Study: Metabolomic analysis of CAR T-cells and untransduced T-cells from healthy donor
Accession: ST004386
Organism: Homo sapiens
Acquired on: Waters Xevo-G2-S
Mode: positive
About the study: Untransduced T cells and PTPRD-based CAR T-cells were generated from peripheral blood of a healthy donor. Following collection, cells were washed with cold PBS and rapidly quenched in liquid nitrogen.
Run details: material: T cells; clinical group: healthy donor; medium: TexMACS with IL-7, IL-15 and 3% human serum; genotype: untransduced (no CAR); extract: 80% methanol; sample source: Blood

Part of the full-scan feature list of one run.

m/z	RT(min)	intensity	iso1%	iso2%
1071.543	8.18	1.9e5	-	-
952.596	8.18	1.9e5	-	-
779.763	8.18	1.9e5	-	-
857.638	8.18	1.8e5	-	-
779.489	8.18	1.6e5	-	-
714.783	8.18	1.6e5	-	-
1071.418	8.18	1.5e5	85	-
952.484	8.18	1.5e5	106	-
779.855	8.18	1.5e5	-	-
714.616	8.18	1.3e5	89	-
952.928	8.18	1.2e5	-	-
857.237	8.18	1.0e5	136	-
779.398	8.18	9.9e4	-	-
1224.621	8.18	9.8e4	-	-
1224.477	8.18	9.1e4	-	-
715.035	8.18	8.6e4	-	-
1072.043	8.18	8.5e4	-	-
659.801	8.18	7.7e4	-	-
1224.336	8.18	7.6e4	21	-
659.955	8.18	6.9e4	-	-
780.037	8.18	6.9e4	-	-
1224.907	8.18	6.4e4	-	-
857.937	8.18	6.2e4	-	-
1072.167	8.18	5.4e4	-	-
479.286	8.18	5.2e4	-	-
1224.194	8.18	4.8e4	54	-
779.308	8.18	4.5e4	29	-
1071.169	8.18	4.2e4	-	-
858.039	8.18	4.1e4	-	-
780.128	8.18	4.0e4	-	-
659.646	8.18	3.9e4	-	-
952.262	8.18	3.7e4	86	-
562.390	8.18	3.2e4	-	-
523.819	8.18	3.1e4	-	-
766.684	8.18	2.7e4	-	-
177.972	8.19	2.4e5	-	-
205.333	8.19	2.2e5	-	-
384.153	8.19	2.0e5	-	-
567.346	8.19	1.8e5	28	24
857.337	8.19	1.6e5	60	-
202.068	8.19	1.5e5	-	-
314.046	8.19	1.3e5	-	-
206.006	8.19	1.3e5	-	-
191.989	8.19	1.2e5	-	-
136.942	8.19	1.1e5	-	-
1071.294	8.19	9.2e4	185	-
952.373	8.19	8.8e4	213	-
152.029	8.19	8.7e4	-	-
1224.764	8.19	8.5e4	-	-
222.583	8.19	8.3e4	-	-
239.018	8.19	8.0e4	-	-
234.039	8.19	7.6e4	-	-
659.878	8.19	7.5e4	-	-
161.993	8.19	6.9e4	-	-
152.054	8.19	6.0e4	-	-
433.160	8.19	5.8e4	-	-
251.073	8.19	5.8e4	-	-
150.959	8.19	5.1e4	-	-
715.118	8.19	5.1e4	-	-
308.082	8.19	5.0e4	-	-
660.033	8.19	5.0e4	-	-
164.975	8.19	4.6e4	-	-
857.136	8.19	4.6e4	47	-
1225.051	8.19	4.5e4	-	-
326.094	8.19	4.4e4	-	-
365.179	8.19	4.3e4	-	-
193.945	8.19	3.9e4	-	-
208.002	8.19	3.7e4	-	-
193.008	8.19	3.4e4	-	-
138.039	8.19	3.4e4	-	-
143.967	8.19	3.4e4	-	-
280.048	8.19	3.1e4	-	-
335.045	8.19	3.0e4	-	-
286.105	8.19	2.9e4	-	-
283.026	8.19	2.8e4	-	-
219.001	8.19	2.8e4	-	-
252.014	8.19	2.7e4	-	-
300.302	8.21	1.1e5	42	-
599.599	8.21	5.6e4	-	-
452.269	8.23	1.2e5	25	-
824.555	8.23	5.6e4	-	-
831.518	8.23	4.9e4	-	-
404.766	8.23	3.4e4	-	-
845.487	8.23	3.2e4	-	-
474.253	8.24	2.1e5	23	-
438.230	8.24	1.6e5	-	-
423.769	8.24	1.4e5	39	-
415.258	8.24	9.6e4	40	-
396.268	8.24	5.4e4	-	-
553.362	8.24	5.1e4	28	-
423.240	8.24	4.7e4	-	-
434.237	8.24	4.7e4	-	-
433.273	8.24	4.2e4	-	-
660.109	8.29	2.8e4	-	-
465.286	8.31	2.4e5	43	-
641.389	8.31	1.9e5	31	-
462.806	8.31	7.0e4	41	-
907.584	8.31	6.7e4	44	-
636.434	8.31	5.7e4	29	-
509.333	8.31	4.5e4	22	-
